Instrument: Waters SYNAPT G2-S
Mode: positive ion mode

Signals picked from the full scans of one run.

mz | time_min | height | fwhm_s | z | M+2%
829.733 | 6.51 | 4.5e2 | 17 | - | -
733.189 | 6.51 | 4.3e2 | 15 | - | -
1056.383 | 6.54 | 1.4e3 | 75 | - | -
766.324 | 6.54 | 3.9e2 | 26 | - | -
326.394 | 6.59 | 6.1e2 | 43 | - | -
551.539 | 6.59 | 4.5e2 | 53 | - | -
1128.408 | 6.63 | 8.0e2 | 30 | - | -
285.345 | 6.63 | 3.9e2 | 18 | - | -
871.782 | 6.63 | 3.8e2 | 37 | - | -
457.301 | 6.63 | 3.6e2 | 17 | - | -
831.756 | 6.66 | 5.5e2 | 20 | - | -
753.300 | 6.66 | 3.9e2 | 35 | - | -
338.359 | 6.66 | 3.8e2 | 17 | - | -
693.220 | 6.66 | 3.6e2 | 13 | - | -
202.183 | 6.66 | 3.5e2 | 39 | - | -
1131.424 | 6.66 | 3.5e2 | 28 | - | -
731.193 | 6.69 | 9.8e2 | 26 | 1 | -
832.758 | 6.69 | 7.7e2 | 21 | - | -
200.148 | 6.69 | 4.5e2 | 53 | - | -
611.225 | 6.72 | 1.3e3 | 122 | - | -
845.763 | 6.72 | 1.3e3 | 90 | - | -
487.535 | 6.72 | 8.6e2 | 30 | - | -
503.141 | 6.72 | 4.3e2 | 18 | - | -
1130.409 | 6.76 | 1.0e3 | 120 | - | -
836.302 | 6.76 | 7.4e2 | 66 | - | -
1058.385 | 6.81 | 5.9e2 | 53 | - | -
288.264 | 6.81 | 4.6e2 | 47 | - | -
160.902 | 6.85 | 7.6e2 | 35 | - | -
550.668 | 6.85 | 4.7e2 | 22 | - | -
711.253 | 6.85 | 4.1e2 | 15 | - | -
847.774 | 6.85 | 3.7e2 | 34 | - | -
284.246 | 6.88 | 3.4e2 | 71 | - | -
831.744 | 6.94 | 1.3e3 | 32 | 1 | -
1055.387 | 7.00 | 1.8e3 | 43 | 1 | -
947.359 | 7.00 | 6.8e2 | 13 | 1 | 51
124.085 | 7.00 | 3.7e2 | 28 | - | -
111.089 | 7.03 | 7.8e2 | 22 | - | -
762.269 | 7.03 | 7.0e2 | 28 | - | -
112.893 | 7.03 | 3.4e2 | 73 | - | -
874.802 | 7.03 | 3.4e2 | 51 | - | -
789.689 | 7.06 | 6.6e2 | 30 | - | -
326.391 | 7.06 | 6.1e2 | 99 | - | -
139.050 | 7.06 | 3.5e2 | 18 | - | -
710.264 | 7.10 | 8.6e2 | 18 | - | -
984.366 | 7.10 | 4.5e2 | 28 | - | -
846.763 | 7.13 | 8.1e2 | 66 | 1 | -
845.749 | 7.13 | 3.3e2 | 17 | - | -
176.877 | 7.16 | 1.2e3 | 68 | - | -
1128.412 | 7.16 | 9.2e2 | 34 | - | -
1130.411 | 7.16 | 9.1e2 | 64 | - | -
910.328 | 7.16 | 6.1e2 | 119 | - | -
688.250 | 7.16 | 5.9e2 | 22 | - | -
819.729 | 7.16 | 4.5e2 | 30 | - | -
908.329 | 7.22 | 1.9e3 | 75 | - | -
694.233 | 7.22 | 3.8e2 | 37 | - | -
901.838 | 7.22 | 3.5e2 | 15 | - | -
831.752 | 7.25 | 8.1e2 | 19 | - | -
183.115 | 7.25 | 6.2e2 | 16 | - | -
551.666 | 7.25 | 3.9e2 | 37 | - | -
356.087 | 7.25 | 3.9e2 | 64 | - | -
829.729 | 7.25 | 3.6e2 | 43 | - | -
388.271 | 7.25 | 3.4e2 | 17 | - | -
476.333 | 7.28 | 4.9e2 | 22 | - | -
381.269 | 7.35 | 1.1e3 | 103 | - | -
909.337 | 7.35 | 1.0e3 | 10 | - | -
368.440 | 7.35 | 4.3e2 | 68 | - | -
803.717 | 7.38 | 7.3e2 | 15 | - | -
832.748 | 7.38 | 6.2e2 | 88 | - | -
847.772 | 7.38 | 4.0e2 | 17 | - | -
343.309 | 7.38 | 3.3e2 | 22 | - | -
111.089 | 7.44 | 8.9e2 | 9 | - | -
346.325 | 7.44 | 5.2e2 | 43 | - | -
177.114 | 7.44 | 3.4e2 | 41 | - | -
909.329 | 7.47 | 9.2e2 | 114 | - | -
873.802 | 7.47 | 4.4e2 | 43 | - | -
817.728 | 7.50 | 1.5e3 | 77 | - | -
284.247 | 7.50 | 4.5e2 | 64 | - | -
693.237 | 7.50 | 3.3e2 | 15 | - | -
752.293 | 7.53 | 1.3e3 | 15 | - | -
230.253 | 7.53 | 1.1e3 | 90 | - | -
833.746 | 7.53 | 4.6e2 | 16 | - | -
874.344 | 7.53 | 3.4e2 | 21 | - | -
908.321 | 7.57 | 1.6e3 | 20 | - | -
316.297 | 7.57 | 5.3e2 | 17 | - | -
688.247 | 7.57 | 4.7e2 | 35 | - | -
516.571 | 7.57 | 3.9e2 | 103 | - | -
982.367 | 7.60 | 9.2e2 | 17 | - | -
409.300 | 7.60 | 5.1e2 | 49 | - | -
634.493 | 7.60 | 3.8e2 | 28 | - | -
171.150 | 7.60 | 3.4e2 | 58 | - | -
762.275 | 7.66 | 7.3e2 | 45 | - | -
197.131 | 7.66 | 5.3e2 | 9 | - | -
285.342 | 7.66 | 3.9e2 | 39 | - | -
538.197 | 7.66 | 3.5e2 | 45 | - | -
859.772 | 7.69 | 3.9e2 | 21 | - | -
259.289 | 7.69 | 3.6e2 | 16 | - | -
870.769 | 7.69 | 3.4e2 | 21 | - | -
1055.383 | 7.72 | 1.3e3 | 129 | - | -
711.262 | 7.72 | 6.1e2 | 92 | - | -
1058.382 | 7.72 | 5.2e2 | 56 | - | -
819.736 | 7.72 | 3.6e2 | 21 | - | -
371.245 | 7.75 | 4.0e2 | 22 | - | -
179.037 | 7.75 | 3.6e2 | 58 | - | -
100.109 | 7.87 | 6.9e2 | 45 | - | -
183.114 | 7.91 | 5.6e2 | 15 | - | -
200.148 | 7.94 | 5.4e2 | 45 | - | -
836.290 | 7.94 | 3.6e2 | 37 | - | -
984.345 | 7.97 | 4.8e2 | 35 | - | -
901.826 | 7.97 | 3.3e2 | 39 | - | -
457.296 | 8.06 | 8.1e2 | 13 | - | -
537.197 | 8.09 | 5.0e2 | 32 | - | -
1130.429 | 8.09 | 3.3e2 | 24 | - | -
1130.399 | 8.13 | 7.7e2 | 45 | 1 | -
346.326 | 8.13 | 6.0e2 | 39 | - | -
1058.394 | 8.13 | 4.1e2 | 28 | - | -
711.265 | 8.13 | 3.7e2 | 15 | - | -
169.097 | 8.13 | 3.6e2 | 41 | - | -
546.433 | 8.13 | 3.5e2 | 26 | - | -
1054.398 | 8.16 | 6.6e2 | 33 | - | -
1054.370 | 8.16 | 5.9e2 | 49 | - | -
789.694 | 8.19 | 4.8e2 | 33 | 1 | -
845.775 | 8.19 | 4.4e2 | 22 | - | -
124.085 | 8.19 | 3.6e2 | 64 | - | -
551.665 | 8.19 | 3.6e2 | 43 | - | -
831.750 | 8.22 | 8.1e2 | 22 | - | -
1128.417 | 8.22 | 4.5e2 | 20 | - | -
488.535 | 8.28 | 3.8e2 | 26 | - | -
819.732 | 8.28 | 3.6e2 | 28 | - | -
230.254 | 8.31 | 7.2e2 | 22 | - | -
1057.383 | 8.34 | 9.5e2 | 71 | - | -
687.245 | 8.34 | 9.1e2 | 69 | - | -
1130.401 | 8.34 | 8.9e2 | 13 | - | -
327.092 | 8.34 | 5.3e2 | 34 | - | -
432.302 | 8.34 | 3.5e2 | 26 | - | -
910.314 | 8.38 | 3.8e2 | 30 | - | -
197.130 | 8.38 | 3.5e2 | 39 | - | -
240.238 | 8.44 | 6.8e2 | 49 | - | -
693.223 | 8.44 | 6.0e2 | 35 | 1 | -
110.069 | 8.44 | 3.4e2 | 28 | - | -
326.390 | 8.50 | 6.1e2 | 93 | - | -
762.265 | 8.50 | 5.3e2 | 17 | - | -
356.085 | 8.50 | 3.5e2 | 37 | - | -
710.260 | 8.53 | 1.1e3 | 15 | 1 | -
550.660 | 8.53 | 8.4e2 | 39 | - | -
241.278 | 8.53 | 6.1e2 | 39 | - | -
843.748 | 8.53 | 3.6e2 | 24 | - | -
817.722 | 8.56 | 1.2e3 | 13 | - | -
306.318 | 8.56 | 3.8e2 | 49 | - | -
409.204 | 8.56 | 3.4e2 | 24 | - | -
383.274 | 8.56 | 3.3e2 | 33 | - | -
1128.409 | 8.60 | 8.5e2 | 56 | - | -
242.288 | 8.60 | 7.1e2 | 45 | - | -
873.798 | 8.60 | 4.6e2 | 39 | - | -
711.258 | 8.60 | 4.4e2 | 49 | - | -
688.244 | 8.60 | 4.0e2 | 24 | - | -
121.037 | 8.63 | 8.7e2 | 75 | - | -
368.442 | 8.68 | 3.7e2 | 35 | - | -
804.716 | 8.72 | 4.4e2 | 58 | - | -
613.226 | 8.72 | 3.6e2 | 26 | - | -
835.309 | 8.75 | 9.3e2 | 24 | - | -
202.183 | 8.75 | 3.7e2 | 155 | - | -
818.719 | 8.75 | 3.3e2 | 45 | - | -
212.241 | 8.78 | 4.6e2 | 17 | - | -
344.331 | 8.78 | 3.8e2 | 41 | - | -
845.770 | 8.81 | 7.8e2 | 11 | - | -
832.756 | 8.81 | 4.0e2 | 15 | - | -
908.341 | 8.85 | 6.7e2 | 24 | - | -
789.695 | 8.85 | 5.1e2 | 22 | - | -
612.215 | 8.97 | 4.5e2 | 60 | - | -
846.769 | 9.00 | 5.9e2 | 32 | - | -
170.098 | 9.00 | 4.5e2 | 88 | - | -
316.296 | 9.00 | 4.4e2 | 30 | - | -
212.239 | 9.00 | 3.9e2 | 10 | - | -
752.292 | 9.03 | 1.6e3 | 62 | 1 | -
429.258 | 9.03 | 8.4e2 | 24 | - | -
909.337 | 9.03 | 8.0e2 | 15 | - | -
687.262 | 9.03 | 3.7e2 | 11 | - | -
520.365 | 9.03 | 3.5e2 | 35 | - | -
338.356 | 9.07 | 4.1e2 | 54 | - | -
590.464 | 9.07 | 3.9e2 | 41 | - | -
536.198 | 9.19 | 7.9e2 | 65 | - | -
550.662 | 9.19 | 6.7e2 | 18 | - | -
256.271 | 9.19 | 3.6e2 | 41 | - | -
710.255 | 9.22 | 1.1e3 | 26 | - | -
817.728 | 9.22 | 1.1e3 | 37 | - | -
240.241 | 9.22 | 4.2e2 | 28 | - | -
343.310 | 9.22 | 3.6e2 | 91 | - | -
688.253 | 9.25 | 3.8e2 | 35 | - | -
111.088 | 9.31 | 1.0e3 | 9 | - | -
612.222 | 9.31 | 1.0e3 | 49 | - | -
1129.407 | 9.31 | 9.4e2 | 20 | - | -
984.357 | 9.31 | 5.9e2 | 20 | - | -
133.085 | 9.31 | 5.8e2 | 11 | - | -
288.261 | 9.31 | 5.4e2 | 28 | - | -
284.305 | 9.31 | 5.2e2 | 20 | - | -
327.092 | 9.31 | 5.0e2 | 32 | - | -
752.301 | 9.34 | 5.5e2 | 19 | 1 | -
843.748 | 9.34 | 3.6e2 | 13 | - | -
459.502 | 9.37 | 6.2e2 | 13 | - | -
910.326 | 9.40 | 4.5e2 | 88 | - | -
138.054 | 9.40 | 4.3e2 | 33 | - | -
341.032 | 9.40 | 4.0e2 | 37 | - | -
983.365 | 9.44 | 5.3e2 | 24 | - | -
831.736 | 9.44 | 4.5e2 | 37 | - | -
239.154 | 9.44 | 4.0e2 | 58 | - | -
431.108 | 9.44 | 3.8e2 | 28 | - | -
149.022 | 9.47 | 6.9e2 | 71 | - | -
1054.367 | 9.47 | 4.7e2 | 22 | - | -
415.058 | 9.47 | 3.7e2 | 90 | - | -
197.132 | 9.47 | 3.5e2 | 71 | - | -
564.396 | 9.47 | 3.4e2 | 62 | - | -
194.120 | 9.53 | 7.8e2 | 170 | - | -
368.440 | 9.56 | 3.3e2 | 60 | - | -
693.233 | 9.59 | 5.2e2 | 13 | - | -
476.332 | 9.59 | 4.8e2 | 110 | - | -
318.292 | 9.59 | 4.1e2 | 13 | - | -
1058.375 | 9.59 | 3.7e2 | 35 | - | -
908.328 | 9.62 | 1.6e3 | 37 | - | -
272.266 | 9.62 | 6.8e2 | 11 | - | -
356.087 | 9.62 | 3.8e2 | 51 | - | -
1130.416 | 9.66 | 7.0e2 | 8 | - | -
284.247 | 9.66 | 4.4e2 | 161 | - | -
371.243 | 9.66 | 3.7e2 | 45 | - | -
364.336 | 9.66 | 3.4e2 | 11 | - | -
212.241 | 9.69 | 5.9e2 | 51 | - | -
180.905 | 9.69 | 3.9e2 | 133 | - | -
429.262 | 9.74 | 8.9e2 | 73 | - | -
687.242 | 9.74 | 7.5e2 | 17 | - | -
710.263 | 9.74 | 6.2e2 | 60 | - | -
909.329 | 9.78 | 1.0e3 | 17 | - | -
836.308 | 9.78 | 6.0e2 | 75 | - | -
487.535 | 9.78 | 5.3e2 | 43 | - | -
832.751 | 9.78 | 5.0e2 | 34 | - | -
132.100 | 9.78 | 3.7e2 | 24 | - | -
348.340 | 9.81 | 6.3e2 | 52 | - | -
832.743 | 9.81 | 4.0e2 | 30 | - | -
348.344 | 9.84 | 3.3e2 | 19 | - | -
789.691 | 9.87 | 5.3e2 | 18 | - | -
536.203 | 9.87 | 4.5e2 | 9 | - | -
200.149 | 9.91 | 4.5e2 | 20 | - | -
859.779 | 9.91 | 3.6e2 | 101 | - | -
268.272 | 9.91 | 3.5e2 | 43 | - | -
457.297 | 9.96 | 5.9e2 | 22 | - | -
316.297 | 9.96 | 4.8e2 | 45 | - | -
536.196 | 9.99 | 8.9e2 | 70 | - | -
835.309 | 9.99 | 7.7e2 | 18 | - | -
180.905 | 9.99 | 6.2e2 | 45 | - | -
711.262 | 9.99 | 4.3e2 | 62 | - | -
843.742 | 9.99 | 3.6e2 | 41 | - | -
688.244 | 9.99 | 3.3e2 | 62 | - | -
835.301 | 10.03 | 1.3e3 | 45 | - | -
688.249 | 10.03 | 3.6e2 | 15 | - | -
1056.383 | 10.06 | 1.2e3 | 73 | - | -
269.195 | 10.06 | 3.7e2 | 18 | - | -
501.317 | 10.09 | 3.6e2 | 15 | - | -
281.060 | 10.15 | 6.7e2 | 24 | - | -
983.354 | 10.18 | 8.6e2 | 88 | - | -
284.306 | 10.21 | 3.8e2 | 24 | - | -
284.303 | 10.25 | 3.6e2 | 70 | - | -
1129.415 | 10.28 | 6.4e2 | 79 | 1 | -
983.364 | 10.28 | 6.2e2 | 28 | - | -
1058.389 | 10.28 | 5.9e2 | 18 | - | -
762.278 | 10.28 | 5.5e2 | 15 | - | -
722.553 | 10.28 | 4.7e2 | 13 | - | -
242.290 | 10.31 | 7.9e2 | 15 | - | -
139.049 | 10.31 | 5.7e2 | 30 | - | -
288.264 | 10.31 | 4.8e2 | 58 | - | -
873.801 | 10.31 | 3.6e2 | 58 | - | -
612.225 | 10.37 | 7.9e2 | 24 | - | -
346.325 | 10.37 | 6.7e2 | 9 | - | -
429.115 | 10.37 | 6.3e2 | 35 | - | -
177.114 | 10.37 | 3.7e2 | 39 | - | -
711.252 | 10.37 | 3.5e2 | 9 | - | -
752.276 | 10.37 | 3.4e2 | 13 | - | -
687.248 | 10.40 | 8.9e2 | 60 | - | -
1054.390 | 10.40 | 8.7e2 | 41 | - | -
1056.368 | 10.40 | 5.1e2 | 26 | - | -
283.184 | 10.43 | 6.4e2 | 39 | - | -
515.574 | 10.43 | 4.3e2 | 13 | - | -
343.309 | 10.43 | 3.3e2 | 30 | - | -
693.229 | 10.47 | 5.6e2 | 49 | - | -
610.234 | 10.47 | 5.4e2 | 15 | - | -
818.730 | 10.47 | 5.2e2 | 18 | - | -
1131.417 | 10.47 | 4.4e2 | 24 | - | -
550.664 | 10.50 | 6.0e2 | 20 | - | -
832.746 | 10.50 | 3.4e2 | 58 | - | -
268.307 | 10.53 | 5.8e2 | 24 | - | -
910.329 | 10.53 | 4.5e2 | 64 | - | -
686.254 | 10.59 | 8.1e2 | 18 | - | -
197.131 | 10.59 | 5.6e2 | 28 | - | -
272.269 | 10.59 | 5.4e2 | 34 | - | -
1128.397 | 10.59 | 3.7e2 | 20 | - | -
590.467 | 10.59 | 3.7e2 | 51 | - | -
195.124 | 10.59 | 3.5e2 | 114 | - | -
381.269 | 10.62 | 8.7e2 | 95 | - | -
1129.403 | 10.62 | 5.1e2 | 18 | - | -
910.321 | 10.62 | 4.1e2 | 13 | - | -
132.100 | 10.65 | 4.9e2 | 37 | - | -
202.182 | 10.65 | 4.3e2 | 39 | - | -
688.248 | 10.68 | 4.1e2 | 77 | - | -
327.092 | 10.68 | 4.0e2 | 37 | - | -
362.322 | 10.68 | 3.8e2 | 54 | - | -
831.756 | 10.72 | 4.9e2 | 13 | - | -
908.341 | 10.75 | 7.2e2 | 13 | - | -
1055.387 | 10.80 | 1.0e3 | 41 | - | -
1130.399 | 10.80 | 6.6e2 | 62 | - | -
269.194 | 10.80 | 3.7e2 | 64 | - | -
1132.401 | 10.80 | 3.6e2 | 73 | - | -
753.296 | 10.80 | 3.4e2 | 39 | - | -
300.299 | 10.80 | 3.3e2 | 15 | - | -
429.110 | 10.84 | 5.6e2 | 37 | - | -
409.298 | 10.84 | 4.3e2 | 20 | - | -
430.410 | 10.84 | 3.6e2 | 39 | - | -
909.331 | 10.87 | 8.1e2 | 110 | - | -
212.241 | 10.87 | 4.7e2 | 103 | - | -
241.278 | 10.90 | 4.4e2 | 20 | - | -
306.314 | 10.90 | 3.3e2 | 26 | - | -
981.357 | 10.94 | 1.2e3 | 79 | - | -
762.268 | 10.94 | 6.9e2 | 22 | - | -
789.695 | 10.99 | 4.7e2 | 20 | - | -
503.135 | 10.99 | 4.2e2 | 18 | - | -
721.557 | 10.99 | 3.8e2 | 82 | - | -
846.772 | 11.02 | 4.1e2 | 26 | - | -
343.310 | 11.02 | 4.0e2 | 20 | - | -
231.256 | 11.02 | 3.8e2 | 24 | - | -
982.350 | 11.06 | 1.4e3 | 54 | - | -
341.035 | 11.06 | 4.2e2 | 32 | - | -
711.259 | 11.06 | 3.9e2 | 69 | - | -
523.501 | 11.06 | 3.5e2 | 26 | - | -
520.362 | 11.09 | 3.4e2 | 26 | - | -
321.143 | 11.12 | 4.6e2 | 22 | - | -
316.296 | 11.12 | 3.8e2 | 33 | - | -
269.107 | 11.15 | 7.0e2 | 52 | - | -
817.717 | 11.15 | 4.1e2 | 24 | - | -
459.499 | 11.21 | 7.2e2 | 15 | - | -
693.225 | 11.21 | 5.2e2 | 24 | - | -
239.155 | 11.21 | 3.4e2 | 56 | - | -
459.501 | 11.24 | 9.0e2 | 64 | - | -
1054.399 | 11.24 | 3.4e2 | 13 | - | -
332.822 | 11.24 | 3.3e2 | 28 | - | -
1131.408 | 11.27 | 4.8e2 | 50 | - | -
789.691 | 11.27 | 4.0e2 | 33 | - | -
687.255 | 11.31 | 6.4e2 | 10 | - | -
1058.380 | 11.31 | 4.5e2 | 69 | - | -
338.357 | 11.31 | 4.4e2 | 18 | - | -
611.221 | 11.34 | 6.6e2 | 22 | - | -
1128.412 | 11.34 | 6.5e2 | 30 | - | -
341.031 | 11.34 | 4.0e2 | 18 | - | -
197.133 | 11.34 | 3.9e2 | 30 | - | -
306.315 | 11.34 | 3.3e2 | 32 | - | -
981.359 | 11.37 | 1.2e3 | 35 | - | -
845.764 | 11.37 | 6.0e2 | 45 | - | -
983.365 | 11.37 | 5.5e2 | 22 | - | -
731.181 | 11.37 | 4.7e2 | 28 | - | -
358.384 | 11.37 | 4.2e2 | 43 | - | -
171.150 | 11.37 | 4.2e2 | 69 | - | -
457.294 | 11.37 | 3.7e2 | 45 | - | -
429.262 | 11.43 | 1.5e3 | 81 | - | -
371.245 | 11.43 | 4.6e2 | 77 | - | -
138.053 | 11.43 | 3.4e2 | 103 | - | -
834.302 | 11.46 | 1.5e3 | 136 | - | -
409.301 | 11.46 | 6.4e2 | 30 | - | -
327.221 | 11.46 | 5.5e2 | 17 | - | -
836.305 | 11.46 | 4.5e2 | 31 | 1 | -
195.127 | 11.46 | 3.5e2 | 24 | - | -
832.304 | 11.49 | 2.5e3 | 57 | - | -
908.340 | 11.49 | 8.3e2 | 20 | - | -
429.115 | 11.49 | 3.7e2 | 18 | - | -
277.115 | 11.49 | 3.5e2 | 18 | - | -
457.301 | 11.53 | 3.4e2 | 30 | - | -
503.136 | 11.56 | 3.4e2 | 28 | - | -
1056.388 | 11.61 | 1.0e3 | 58 | - | -
200.148 | 11.61 | 8.9e2 | 9 | - | -
111.089 | 11.61 | 7.3e2 | 9 | - | -
1054.394 | 11.61 | 7.3e2 | 13 | - | -
1129.415 | 11.61 | 7.1e2 | 17 | - | -
732.190 | 11.61 | 4.5e2 | 35 | - | -
430.266 | 11.61 | 4.4e2 | 59 | - | -
110.069 | 11.61 | 4.2e2 | 17 | - | -
607.507 | 11.61 | 3.4e2 | 15 | - | -
634.494 | 11.61 | 3.4e2 | 26 | - | -
268.271 | 11.65 | 3.5e2 | 45 | - | -
818.729 | 11.68 | 5.9e2 | 65 | - | -
693.229 | 11.71 | 7.5e2 | 10 | - | -
457.292 | 11.74 | 4.6e2 | 36 | - | -
409.293 | 11.74 | 4.3e2 | 22 | - | -
608.425 | 11.74 | 4.1e2 | 8 | - | -
415.276 | 11.74 | 3.7e2 | 30 | - | -
130.157 | 11.78 | 7.3e2 | 31 | - | -
284.247 | 11.78 | 4.1e2 | 13 | - | -
909.342 | 11.78 | 3.7e2 | 22 | - | -
197.130 | 11.86 | 3.9e2 | 21 | - | -
831.755 | 11.86 | 3.7e2 | 26 | - | -
833.304 | 11.90 | 1.8e3 | 116 | - | -
982.345 | 11.90 | 6.0e2 | 15 | - | -
268.308 | 11.90 | 4.8e2 | 157 | - | -
368.441 | 11.90 | 4.5e2 | 55 | - | -
503.138 | 11.90 | 3.3e2 | 30 | - | -
980.358 | 11.93 | 1.1e3 | 13 | - | -
316.298 | 11.93 | 5.6e2 | 39 | - | -
